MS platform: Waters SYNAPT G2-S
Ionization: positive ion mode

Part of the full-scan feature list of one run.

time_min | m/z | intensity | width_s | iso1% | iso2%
3.28 | 227.091 | 1.1e3 | 7 | - | -
3.28 | 184.073 | 1.0e3 | 4 | - | -
3.28 | 269.302 | 8.5e2 | 5 | - | -
3.29 | 189.123 | 7.7e3 | 5 | - | -
3.29 | 314.123 | 6.1e3 | 4 | - | -
3.29 | 203.051 | 6.0e3 | 5 | - | -
3.29 | 423.214 | 6.0e3 | 5 | - | -
3.29 | 299.088 | 5.2e3 | 5 | - | -
3.29 | 307.168 | 4.9e3 | 4 | - | -
3.29 | 278.141 | 2.9e3 | 4 | - | -
3.29 | 218.138 | 2.7e3 | 5 | - | -
3.29 | 279.038 | 2.6e3 | 4 | - | -
3.29 | 261.113 | 2.5e3 | 4 | - | -
3.29 | 236.992 | 2.5e3 | 6 | - | -
3.29 | 393.148 | 2.3e3 | 16 | - | -
3.29 | 212.101 | 2.1e3 | 8 | - | -
3.29 | 257.113 | 2.0e3 | 8 | - | -
3.29 | 458.150 | 2.0e3 | 6 | - | -
3.29 | 297.107 | 1.7e3 | 6 | - | -
3.29 | 411.319 | 1.7e3 | 4 | - | -
3.29 | 242.065 | 1.4e3 | 5 | - | -
3.29 | 448.132 | 1.4e3 | 9 | - | -
3.29 | 370.101 | 1.4e3 | 8 | - | -
3.29 | 252.088 | 1.2e3 | 7 | - | -
3.29 | 221.018 | 1.2e3 | 4 | - | -
3.29 | 146.027 | 7.4e2 | 5 | - | -
3.31 | 280.092 | 8.0e3 | 6 | - | -
3.31 | 449.228 | 7.9e3 | 5 | 20 | -
3.31 | 323.120 | 7.8e3 | 6 | 15 | -
3.31 | 247.128 | 7.7e3 | 14 | - | -
3.31 | 301.138 | 7.5e3 | 6 | - | -
3.31 | 326.179 | 7.2e3 | 4 | - | -
3.31 | 409.051 | 6.9e3 | 6 | - | -
3.31 | 720.238 | 6.5e3 | 8 | 35 | -
3.31 | 137.060 | 4.7e3 | 11 | - | -
3.31 | 626.205 | 4.4e3 | 4 | - | -
3.31 | 251.110 | 4.2e3 | 5 | - | -
3.31 | 179.070 | 3.8e3 | 12 | - | -
3.31 | 704.264 | 3.8e3 | 6 | 42 | -
3.31 | 540.205 | 3.7e3 | 7 | - | -
